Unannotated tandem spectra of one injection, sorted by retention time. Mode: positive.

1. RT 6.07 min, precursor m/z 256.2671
256.2671 = 100%;
158.0092 = 12%;
108.0465 = 10%;
88.0776 = 9%;
57.0716 = 7%;
102.0932 = 5%;
85.0300 = 4%;
99.0571 = 3%;
69.0715 = 3%;
92.0513 = 3%;
71.0872 = 3%;
68.0512 = 2%;
147.0812 = 2%;
93.0591 = 2%;
116.1089 = 2%;
156.0139 = 2%;
74.0617 = 2%;
158.0202 = 2%;
83.0874 = 2%;
233.0992 = 2%;
86.0335 = 1%;
198.0038 = 1%

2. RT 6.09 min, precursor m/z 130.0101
97.0095 = 100%;
84.0826 = 57%;
84.0462 = 40%;
120.0255 = 32%;
78.9988 = 13%;
60.9881 = 4%;
56.0511 = 3%

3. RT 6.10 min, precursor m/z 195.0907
195.0905 = 100%;
138.0681 = 40%;
89.0615 = 7%;
109.9605 = 6%;
110.0729 = 6%;
136.0494 = 5%;
113.9656 = 4%;
135.0463 = 3%;
81.0352 = 3%;
131.9762 = 3%;
135.1190 = 3%;
93.0717 = 3%;
95.0875 = 2%;
95.0508 = 2%;
133.0880 = 2%;
58.0667 = 2%;
81.0716 = 2%;
149.9641 = 2%;
172.9798 = 2%;
125.9660 = 2%;
177.1300 = 2%;
112.9687 = 2%

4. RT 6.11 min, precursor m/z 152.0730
152.0728 = 100%;
110.0620 = 92%;
97.0114 = 11%;
88.0061 = 10%;
111.0222 = 9%;
111.0458 = 3%;
115.9660 = 3%;
134.0621 = 3%

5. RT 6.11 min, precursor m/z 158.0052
125.0045 = 100%;
97.0095 = 46%;
106.9938 = 25%;
148.0205 = 13%;
78.9988 = 12%;
112.1140 = 5%;
130.0098 = 4%;
120.0256 = 3%

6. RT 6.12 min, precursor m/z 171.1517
148.0206 = 100%;
171.1516 = 98%;
97.0095 = 85%;
89.0728 = 67%;
72.0462 = 59%;
120.0255 = 43%;
130.0099 = 37%;
148.9791 = 33%;
83.0873 = 16%;
78.9988 = 15%;
55.0559 = 12%;
130.9684 = 11%;
125.9630 = 8%;
107.9526 = 7%;
84.0460 = 6%;
89.9416 = 6%;
69.0716 = 4%;
102.0148 = 4%;
147.9659 = 4%;
130.0521 = 3%;
71.9310 = 3%

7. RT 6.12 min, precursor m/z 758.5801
184.0759 = 100%;
758.5791 = 61%;
86.0982 = 36%;
125.0018 = 23%;
60.0824 = 8%;
71.0746 = 3%;
104.1087 = 3%

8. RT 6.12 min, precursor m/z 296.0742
296.0741 = 100%;
134.0620 = 44%;
198.0245 = 22%;
108.0464 = 22%;
65.0403 = 16%;
93.0354 = 13%;
136.0776 = 12%;
146.0733 = 10%;
188.0843 = 8%;
93.0591 = 8%;
160.0890 = 6%;
99.0571 = 6%;
194.0412 = 5%;
162.0688 = 5%;
147.0815 = 5%;
236.0516 = 4%;
190.1005 = 4%;
150.0568 = 3%;
94.0672 = 3%;
156.0141 = 3%;
152.0725 = 3%;
254.9534 = 2%

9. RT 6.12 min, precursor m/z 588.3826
588.3821 = 100%;
499.3126 = 88%;
553.3445 = 70%;
535.3353 = 35%;
571.3543 = 35%;
337.2574 = 33%;
355.2685 = 27%;
517.3240 = 20%;
85.0302 = 15%;
213.1667 = 15%;
319.2460 = 14%;
335.2411 = 14%;
405.2317 = 13%;
209.1354 = 13%;
227.1466 = 12%;
159.1195 = 12%;
145.1035 = 11%;
107.0874 = 11%;
95.0872 = 11%;
119.0877 = 10%;
199.1512 = 10%;
171.1196 = 9%

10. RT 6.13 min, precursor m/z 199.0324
125.0045 = 100%;
158.0051 = 41%;
176.0159 = 38%;
106.9939 = 37%;
97.0095 = 23%;
74.0982 = 18%;
78.9988 = 10%;
148.0206 = 9%;
100.0777 = 6%;
128.9528 = 6%;
146.9633 = 5%;
130.0100 = 4%;
55.9360 = 4%

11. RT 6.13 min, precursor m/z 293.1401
293.1395 = 100%;
160.0627 = 31%;
132.0675 = 21%;
101.0616 = 11%;
86.0618 = 5%;
114.0567 = 4%;
88.0411 = 3%;
74.0617 = 3%;
56.0511 = 2%;
68.1005 = 2%;
102.0566 = 2%;
60.0460 = 1%;
285.1266 = 1%;
59.0507 = 1%

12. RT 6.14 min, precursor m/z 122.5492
79.0196 = 100%;
95.0509 = 94%;
88.0251 = 72%;
105.0718 = 57%;
81.0717 = 54%;
56.9664 = 45%;
100.0265 = 28%;
118.0370 = 22%;
95.0874 = 21%;
67.0561 = 20%;
80.0514 = 20%;
105.0352 = 15%;
94.0672 = 14%;
79.0562 = 14%;
53.0400 = 12%;
68.0512 = 8%

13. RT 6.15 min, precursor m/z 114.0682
114.0681 = 100%;
86.0731 = 11%;
68.0512 = 7%;
72.9389 = 3%;
91.0030 = 3%;
104.0837 = 2%;
72.0461 = 2%;
90.9495 = 2%;
86.0618 = 2%;
100.0079 = 1%;
72.0824 = 1%;
69.0716 = 1%;
70.0668 = 1%;
58.0668 = 1%;
83.0871 = 1%;
96.0827 = 1%

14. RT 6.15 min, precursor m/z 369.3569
369.3565 = 100%;
147.1188 = 20%;
81.0716 = 16%;
95.0874 = 16%;
161.1350 = 14%;
109.1031 = 13%;
135.1188 = 12%;
105.0719 = 8%;
67.0560 = 8%;
83.0874 = 7%;
69.0716 = 7%;
107.0875 = 7%;
93.0718 = 7%;
119.0874 = 7%;
121.1031 = 5%;
123.1188 = 5%;
133.1033 = 5%;
175.1507 = 5%;
57.0716 = 5%;
149.1345 = 4%;
55.0557 = 4%;
71.0873 = 4%

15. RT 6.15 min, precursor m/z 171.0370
148.0206 = 100%;
97.0095 = 92%;
89.0728 = 67%;
72.0461 = 60%;
120.0255 = 44%;
130.0099 = 41%;
78.9988 = 18%;
83.0873 = 18%;
148.9792 = 17%;
55.0559 = 12%;
171.0363 = 7%;
130.9682 = 6%;
89.9417 = 6%;
143.0416 = 5%;
107.9523 = 4%;
125.9626 = 4%;
60.9882 = 4%;
102.0150 = 3%;
84.0460 = 3%

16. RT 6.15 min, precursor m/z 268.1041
145.0669 = 100%;
193.0711 = 44%;
117.0719 = 38%;
61.0123 = 23%;
245.2331 = 13%;
93.0387 = 9%;
77.0435 = 9%;
91.0596 = 8%;
268.1042 = 7%;
59.0329 = 6%;
104.0548 = 6%;
136.0637 = 3%

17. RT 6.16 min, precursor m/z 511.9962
432.0378 = 100%;
304.0936 = 73%;
320.0875 = 29%;
316.0940 = 20%;
414.3074 = 18%;
185.0542 = 14%;
76.0408 = 12%;
511.9967 = 8%;
93.0718 = 5%;
413.2899 = 5%;
95.0878 = 5%;
135.1187 = 5%;
317.0996 = 4%;
292.0934 = 4%;
138.0575 = 4%;
306.1101 = 4%;
263.2239 = 4%;
107.0877 = 4%;
85.0665 = 4%;
191.0191 = 4%;
148.0203 = 4%

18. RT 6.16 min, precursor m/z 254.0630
156.0135 = 100%;
254.0629 = 97%;
108.0463 = 71%;
99.0572 = 22%;
93.0591 = 21%;
92.0513 = 16%;
147.0812 = 15%;
68.0512 = 15%;
188.0845 = 14%;
160.0891 = 10%;
110.0619 = 7%;
65.0403 = 6%;
190.0999 = 5%;
148.0887 = 4%;
146.0729 = 4%;
107.0620 = 4%;
194.0410 = 3%

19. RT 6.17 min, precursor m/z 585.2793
585.2786 = 100%;
299.1432 = 27%;
285.1274 = 14%;
225.1053 = 9%;
267.1164 = 7%;
287.1431 = 6%;
239.1211 = 6%;
227.1215 = 6%;
568.2521 = 4%;
282.1162 = 4%;
211.0892 = 3%;
174.0941 = 3%;
241.1371 = 3%;
490.2183 = 3%;
197.1095 = 2%;
271.1474 = 2%;
297.1276 = 2%;
286.1355 = 2%;
226.1131 = 2%;
240.1293 = 2%;
301.1593 = 2%;
281.1323 = 1%

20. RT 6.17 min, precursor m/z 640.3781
640.3781 = 100%;
85.0302 = 48%;
60.0824 = 14%;
464.3426 = 13%;
67.0560 = 8%;
81.0717 = 7%;
79.0559 = 7%;
93.0718 = 6%;
91.0561 = 6%;
95.0871 = 5%;
141.0203 = 5%;
144.1040 = 5%;
119.0875 = 4%;
105.0718 = 4%;
71.0143 = 4%;
73.0301 = 4%;
107.0875 = 3%;
57.0349 = 3%;
147.1194 = 3%;
113.0252 = 3%;
121.1028 = 3%;
131.0879 = 3%

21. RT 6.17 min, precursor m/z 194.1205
194.1203 = 100%;
135.0461 = 60%;
58.0668 = 18%;
107.0511 = 8%;
170.9755 = 7%;
141.9726 = 5%;
138.0682 = 2%;
149.0617 = 2%;
82.9350 = 2%;
109.9605 = 2%

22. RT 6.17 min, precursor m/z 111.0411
88.0061 = 100%;
97.0114 = 93%;
87.0059 = 30%;
83.0622 = 14%;
68.0511 = 9%;
99.0147 = 9%;
100.0129 = 6%;
106.0168 = 6%;
79.0006 = 5%;
82.0544 = 4%;
96.0114 = 4%;
55.0559 = 4%;
77.0145 = 4%;
93.0717 = 3%

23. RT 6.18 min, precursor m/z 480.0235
400.0651 = 100%;
184.0454 = 93%;
304.0934 = 56%;
138.0570 = 53%;
320.0887 = 24%;
480.0232 = 15%;
316.0936 = 12%;
185.0548 = 10%;
302.0775 = 8%;
153.0807 = 8%;
122.0620 = 7%;
169.0218 = 5%;
154.0343 = 5%;
292.0934 = 5%;
306.1090 = 4%;
335.1113 = 3%;
152.0728 = 3%

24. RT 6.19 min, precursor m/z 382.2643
382.2638 = 100%;
119.0875 = 19%;
95.0873 = 17%;
91.0560 = 13%;
85.0302 = 13%;
60.0824 = 12%;
161.1348 = 12%;
81.0717 = 11%;
93.0718 = 11%;
79.0561 = 10%;
105.0718 = 8%;
67.0559 = 8%;
133.1031 = 7%;
135.1185 = 5%;
107.0871 = 5%;
71.0508 = 4%;
144.1039 = 4%;
213.0785 = 4%;
69.0715 = 4%;
55.0557 = 3%;
121.1030 = 2%;
109.1026 = 2%

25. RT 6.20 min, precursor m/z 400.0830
400.0830 = 100%;
184.0454 = 83%;
92.0513 = 59%;
138.0569 = 56%;
152.0728 = 29%;
122.0620 = 27%;
168.0679 = 17%;
304.0931 = 16%;
185.0548 = 15%;
153.0805 = 11%;
320.0892 = 8%;
65.0402 = 8%;
336.1193 = 7%;
140.0729 = 7%;
170.0839 = 5%;
303.0852 = 5%;
169.0213 = 5%;
154.0344 = 4%;
316.0926 = 4%;
321.0956 = 3%;
274.0822 = 3%;
198.0630 = 3%

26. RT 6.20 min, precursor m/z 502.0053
502.0053 = 100%;
366.0769 = 58%;
304.0934 = 22%;
290.0942 = 14%;
320.0883 = 8%;
92.0513 = 6%;
316.0941 = 5%;
122.0621 = 5%;
185.0549 = 3%;
184.0457 = 3%;
338.0964 = 3%;
358.1026 = 2%;
302.0778 = 2%;
206.0277 = 2%;
152.0728 = 2%;
293.0781 = 2%

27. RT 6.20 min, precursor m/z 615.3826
385.3152 = 100%;
403.3260 = 76%;
421.3371 = 51%;
439.3480 = 43%;
579.3613 = 42%;
561.3510 = 41%;
597.3715 = 30%;
95.0874 = 26%;
145.1033 = 24%;
129.0930 = 22%;
107.0875 = 20%;
367.3043 = 19%;
159.1191 = 19%;
81.0718 = 19%;
253.1986 = 18%;
119.0874 = 17%;
105.0718 = 16%;
147.1190 = 15%;
213.1667 = 15%;
349.2943 = 14%;
227.1827 = 14%;
93.0717 = 14%

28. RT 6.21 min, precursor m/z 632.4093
385.3152 = 100%;
597.3716 = 72%;
579.3618 = 58%;
615.3818 = 48%;
439.3476 = 43%;
421.3378 = 33%;
403.3253 = 29%;
145.1033 = 24%;
107.0875 = 22%;
95.0875 = 21%;
129.0931 = 20%;
632.4102 = 19%;
561.3485 = 19%;
93.0718 = 18%;
253.1990 = 18%;
109.1028 = 17%;
367.3058 = 17%;
81.0716 = 16%;
147.1193 = 16%;
105.0719 = 15%;
159.1188 = 15%;
119.0874 = 15%

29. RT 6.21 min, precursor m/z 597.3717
561.3502 = 100%;
385.3152 = 50%;
579.3607 = 40%;
597.3723 = 31%;
403.3253 = 21%;
145.1037 = 18%;
95.0873 = 18%;
367.3054 = 17%;
107.0873 = 17%;
81.0718 = 15%;
133.1030 = 15%;
159.1193 = 15%;
253.1974 = 14%;
213.1671 = 14%;
129.0930 = 13%;
543.3367 = 13%;
119.0877 = 13%;
105.0719 = 12%;
121.1031 = 12%;
135.1188 = 11%;
227.1830 = 11%;
349.2950 = 11%

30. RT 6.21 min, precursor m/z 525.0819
184.0454 = 100%;
480.0231 = 88%;
304.0934 = 49%;
138.0569 = 48%;
400.0648 = 45%;
320.0886 = 19%;
153.0806 = 15%;
316.0936 = 10%;
185.0546 = 8%;
335.1121 = 7%;
525.0809 = 7%;
122.0620 = 6%;
302.0776 = 5%;
154.0345 = 4%;
169.0214 = 3%;
292.0932 = 3%

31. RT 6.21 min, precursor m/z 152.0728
152.0728 = 100%;
110.0620 = 87%;
88.0061 = 13%;
97.0114 = 12%;
111.0222 = 9%;
111.0459 = 3%;
115.9663 = 3%;
134.0621 = 3%

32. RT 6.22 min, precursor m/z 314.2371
85.0303 = 100%;
314.2368 = 64%;
60.0825 = 10%;
255.1626 = 4%;
69.0716 = 4%

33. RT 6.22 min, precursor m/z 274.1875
137.1345 = 100%;
81.0717 = 59%;
95.0874 = 58%;
179.1455 = 51%;
257.1605 = 51%;
161.1348 = 44%;
67.0559 = 25%;
135.1188 = 18%;
119.0875 = 17%;
274.1875 = 13%;
55.0558 = 12%;
133.1032 = 12%;
105.0717 = 11%;
197.1564 = 11%;
69.0717 = 9%;
93.0717 = 9%;
83.0872 = 7%;
91.0560 = 6%;
121.1030 = 6%;
71.0509 = 6%;
79.0559 = 6%;
107.0873 = 5%

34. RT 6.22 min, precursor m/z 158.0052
125.0045 = 100%;
97.0095 = 38%;
106.9939 = 26%;
148.0206 = 11%;
78.9988 = 10%;
130.0098 = 4%;
120.0254 = 4%;
112.1140 = 3%

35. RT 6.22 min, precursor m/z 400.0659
184.0454 = 100%;
138.0570 = 52%;
92.0513 = 34%;
304.0935 = 20%;
122.0620 = 16%;
152.0727 = 16%;
185.0548 = 10%;
153.0807 = 10%;
168.0678 = 9%;
320.0885 = 8%;
169.0217 = 5%;
336.1203 = 5%;
140.0728 = 5%;
316.0930 = 5%;
65.0402 = 4%;
154.0342 = 3%;
274.0825 = 3%;
302.0779 = 3%

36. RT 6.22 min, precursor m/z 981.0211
366.0769 = 100%;
502.0053 = 78%;
981.0220 = 43%;
304.0933 = 25%;
290.0943 = 19%;
358.1022 = 10%;
320.0879 = 9%;
338.0954 = 9%;
92.0514 = 8%;
206.0279 = 6%;
122.0621 = 5%;
184.0453 = 5%;
422.0467 = 4%;
316.0938 = 4%;
335.1112 = 4%;
185.0551 = 3%

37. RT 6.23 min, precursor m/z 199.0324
125.0045 = 100%;
158.0051 = 45%;
106.9939 = 41%;
176.0159 = 40%;
97.0095 = 23%;
74.0982 = 21%;
148.0206 = 10%;
78.9988 = 10%;
128.9527 = 7%;
146.9636 = 7%;
100.0776 = 5%;
130.0099 = 4%;
55.9360 = 4%;
158.9633 = 4%;
135.9475 = 4%

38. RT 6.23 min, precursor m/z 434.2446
223.1723 = 100%;
95.0874 = 61%;
67.0559 = 51%;
81.0717 = 49%;
109.1031 = 40%;
241.1829 = 40%;
381.1958 = 35%;
93.0717 = 25%;
121.1032 = 25%;
107.0875 = 22%;
187.1508 = 19%;
79.0560 = 19%;
205.1620 = 17%;
399.2063 = 16%;
363.1834 = 15%;
145.1033 = 13%;
131.0877 = 13%;
163.1505 = 12%;
141.0201 = 10%;
149.0981 = 9%;
91.0560 = 8%;
55.0558 = 8%

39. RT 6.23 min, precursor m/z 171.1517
148.0206 = 100%;
171.1516 = 92%;
97.0095 = 90%;
89.0728 = 65%;
72.0461 = 55%;
120.0256 = 41%;
130.0099 = 37%;
148.9792 = 35%;
83.0873 = 14%;
78.9988 = 12%;
130.9684 = 12%;
55.0558 = 11%;
89.9415 = 9%;
125.9630 = 8%;
107.9524 = 7%;
69.0716 = 3%;
84.0460 = 3%;
71.9310 = 3%

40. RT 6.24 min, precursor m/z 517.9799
517.9797 = 100%;
366.0768 = 56%;
304.0933 = 13%;
92.0514 = 7%;
316.0930 = 4%;
122.0619 = 3%;
320.0886 = 2%;
185.0546 = 2%;
318.0727 = 2%;
499.3115 = 2%

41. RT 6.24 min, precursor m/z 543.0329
502.0053 = 100%;
366.0771 = 49%;
304.0934 = 21%;
290.0942 = 11%;
320.0895 = 6%;
316.0945 = 5%;
338.0958 = 4%;
358.1013 = 3%;
543.0309 = 3%

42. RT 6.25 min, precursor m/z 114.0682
114.0682 = 100%;
86.0731 = 10%;
68.0512 = 7%;
104.0836 = 3%;
91.0029 = 3%;
72.9389 = 2%;
86.0618 = 2%;
72.0462 = 1%;
69.0715 = 1%;
90.9495 = 1%;
72.0825 = 1%;
100.0078 = 1%;
58.0667 = 1%;
83.0875 = 1%;
55.0558 = 1%;
70.0670 = 1%;
97.0303 = 1%;
97.0500 = 1%

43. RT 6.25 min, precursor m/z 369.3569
369.3566 = 100%;
147.1189 = 22%;
95.0873 = 20%;
161.1348 = 19%;
81.0717 = 19%;
109.1031 = 17%;
135.1189 = 12%;
69.0716 = 10%;
67.0559 = 9%;
93.0718 = 9%;
107.0875 = 9%;
105.0718 = 9%;
119.0876 = 8%;
121.1032 = 8%;
83.0874 = 8%;
133.1031 = 7%;
123.1189 = 7%;
175.1508 = 6%;
71.0872 = 6%;
91.0560 = 5%;
57.0715 = 5%;
55.0559 = 5%

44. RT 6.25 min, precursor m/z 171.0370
148.0207 = 100%;
97.0095 = 90%;
89.0729 = 62%;
72.0462 = 55%;
120.0256 = 49%;
130.0099 = 40%;
148.9792 = 19%;
78.9988 = 17%;
83.0873 = 15%;
55.0559 = 12%;
171.0372 = 9%;
130.9684 = 6%;
84.0461 = 5%;
125.9630 = 4%;
130.0518 = 4%;
143.0411 = 3%;
107.9523 = 3%;
89.9415 = 3%

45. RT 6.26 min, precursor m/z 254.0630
156.0136 = 100%;
254.0630 = 98%;
108.0463 = 69%;
99.0572 = 24%;
93.0591 = 20%;
147.0812 = 16%;
92.0513 = 15%;
68.0513 = 13%;
188.0842 = 12%;
160.0892 = 9%;
110.0622 = 8%;
65.0402 = 7%;
148.0892 = 4%;
146.0733 = 4%;
107.0622 = 4%;
79.0196 = 3%;
194.0419 = 3%

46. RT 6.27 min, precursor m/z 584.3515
373.2788 = 100%;
355.2686 = 43%;
159.1192 = 30%;
212.0798 = 26%;
81.0719 = 14%;
135.1189 = 11%;
161.1350 = 10%;
105.0719 = 10%;
133.1033 = 9%;
95.0874 = 9%;
173.1349 = 8%;
119.0876 = 7%;
584.3448 = 7%;
145.1036 = 7%;
93.0718 = 6%;
131.0875 = 6%;
195.1407 = 6%;
147.1197 = 6%;
121.1032 = 5%;
107.0875 = 5%;
185.1356 = 5%;
187.1507 = 5%

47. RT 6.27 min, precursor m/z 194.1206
194.1204 = 100%;
135.0461 = 62%;
58.0668 = 19%;
107.0511 = 8%;
170.9755 = 6%;
141.9722 = 4%;
138.0683 = 3%;
149.0623 = 3%;
82.9349 = 2%

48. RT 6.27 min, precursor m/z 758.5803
184.0761 = 100%;
758.5797 = 63%;
86.0983 = 36%;
125.0018 = 25%;
60.0825 = 9%;
297.1279 = 5%;
71.0748 = 4%

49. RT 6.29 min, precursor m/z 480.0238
400.0651 = 100%;
184.0454 = 83%;
304.0933 = 49%;
138.0570 = 46%;
320.0892 = 21%;
480.0218 = 15%;
316.0934 = 12%;
185.0543 = 9%;
302.0775 = 7%;
153.0805 = 6%;
122.0621 = 6%;
154.0343 = 6%;
292.0939 = 4%;
169.0213 = 3%;
334.1038 = 3%

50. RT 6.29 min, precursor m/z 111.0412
88.0061 = 100%;
97.0114 = 82%;
87.0059 = 28%;
83.0622 = 12%;
99.0156 = 10%;
68.0513 = 10%;
106.0169 = 7%;
100.0127 = 6%;
82.0543 = 5%;
78.0007 = 4%;
83.0509 = 3%;
96.0115 = 3%;
89.0038 = 3%

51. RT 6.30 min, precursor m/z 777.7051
777.7047 = 100%;
731.6982 = 26%;
323.9688 = 25%;
350.9813 = 19%;
322.9605 = 19%;
223.0659 = 15%;
197.0626 = 14%;
259.9605 = 10%;
604.7916 = 9%;
169.0672 = 8%;
117.0590 = 6%;
349.9727 = 6%;
196.0786 = 6%;
309.9529 = 6%;
379.9594 = 6%;
336.9394 = 5%;
232.9494 = 4%;
224.0741 = 4%;
576.7725 = 4%;
216.9535 = 4%;
450.8745 = 4%;
155.0513 = 4%

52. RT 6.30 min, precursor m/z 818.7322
777.7042 = 100%;
120.0827 = 22%;
323.9684 = 18%;
86.0982 = 12%;
350.9834 = 12%;
322.9602 = 12%;
70.0669 = 12%;
197.0630 = 12%;
223.0663 = 11%;
84.0825 = 9%;
259.9607 = 8%;
731.7009 = 7%;
604.7936 = 7%;
117.0591 = 7%;
812.8954 = 6%;
110.0732 = 6%;
726.1119 = 6%;
196.0783 = 5%;
84.0460 = 5%;
349.9722 = 4%;
169.0667 = 4%;
309.9517 = 4%

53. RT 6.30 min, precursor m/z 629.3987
453.3633 = 100%;
629.3976 = 64%;
399.3311 = 44%;
381.3202 = 41%;
611.3869 = 37%;
253.1984 = 33%;
417.3417 = 31%;
435.3534 = 25%;
145.1032 = 21%;
81.0716 = 21%;
107.0874 = 20%;
95.0874 = 20%;
109.1030 = 19%;
159.1192 = 15%;
281.2299 = 15%;
143.1087 = 13%;
575.3666 = 13%;
119.0875 = 12%;
147.1189 = 12%;
105.0719 = 12%;
593.3771 = 11%;
93.0716 = 11%

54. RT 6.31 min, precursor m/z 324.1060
266.0632 = 100%;
106.0671 = 41%;
324.1060 = 37%;
163.1016 = 24%;
178.0889 = 22%;
226.0562 = 16%;
120.0465 = 14%;
137.0489 = 12%;
175.0889 = 9%;
108.0462 = 8%;
202.1003 = 6%;
120.0827 = 6%;
71.0508 = 6%;
168.0136 = 5%;
96.0463 = 5%;
105.0591 = 5%;
136.0414 = 5%;
172.0893 = 4%;
104.0513 = 4%;
124.0414 = 4%;
159.0819 = 4%;
158.0739 = 4%

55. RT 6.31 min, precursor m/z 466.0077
170.0294 = 100%;
386.0493 = 80%;
290.0775 = 40%;
302.0777 = 22%;
466.0073 = 17%;
306.0733 = 16%;
139.0647 = 15%;
138.0570 = 14%;
121.0540 = 13%;
185.0546 = 10%;
278.0769 = 9%;
124.0417 = 8%;
321.0963 = 6%;
303.0858 = 5%;
140.0184 = 4%;
198.0634 = 4%

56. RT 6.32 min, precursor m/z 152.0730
152.0728 = 100%;
110.0620 = 89%;
88.0061 = 17%;
97.0114 = 15%;
111.0222 = 11%;
115.9660 = 4%;
134.0618 = 3%;
111.0462 = 3%

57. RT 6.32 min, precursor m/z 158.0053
125.0045 = 100%;
97.0095 = 41%;
106.9939 = 24%;
148.0206 = 12%;
78.9988 = 11%;
130.0100 = 4%;
120.0256 = 4%;
112.1140 = 4%

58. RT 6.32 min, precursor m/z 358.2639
358.2634 = 100%;
85.0302 = 41%;
95.0874 = 14%;
161.1349 = 11%;
60.0825 = 11%;
197.1564 = 9%;
81.0717 = 9%;
179.1454 = 6%;
137.1347 = 5%;
69.0716 = 5%;
119.0875 = 5%;
55.0559 = 5%;
144.1041 = 4%;
83.0873 = 4%;
133.1032 = 3%;
67.0560 = 3%;
105.0719 = 3%;
135.1193 = 2%;
57.0350 = 2%;
123.0821 = 2%;
299.1892 = 2%;
121.1030 = 2%

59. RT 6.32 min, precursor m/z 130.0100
97.0095 = 100%;
84.0826 = 61%;
84.0462 = 41%;
120.0255 = 35%;
78.9987 = 11%;
60.9881 = 4%;
56.0510 = 3%

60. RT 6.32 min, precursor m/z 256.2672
256.2670 = 100%;
88.0776 = 11%;
57.0716 = 6%;
158.0093 = 6%;
102.0931 = 5%;
71.0871 = 4%;
108.0460 = 2%;
74.0618 = 2%;
93.0383 = 2%;
196.1076 = 2%;
55.0557 = 2%;
95.0873 = 2%;
83.0874 = 2%;
198.0050 = 1%;
147.0811 = 1%;
116.1093 = 1%;
84.9681 = 1%;
119.9772 = 1%;
85.1030 = 1%;
69.0716 = 1%;
75.9747 = 1%

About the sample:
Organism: Homo sapiens
Study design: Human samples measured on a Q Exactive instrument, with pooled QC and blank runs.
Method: Q Exactive
Data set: data grenoble-08-06-2020-blabla
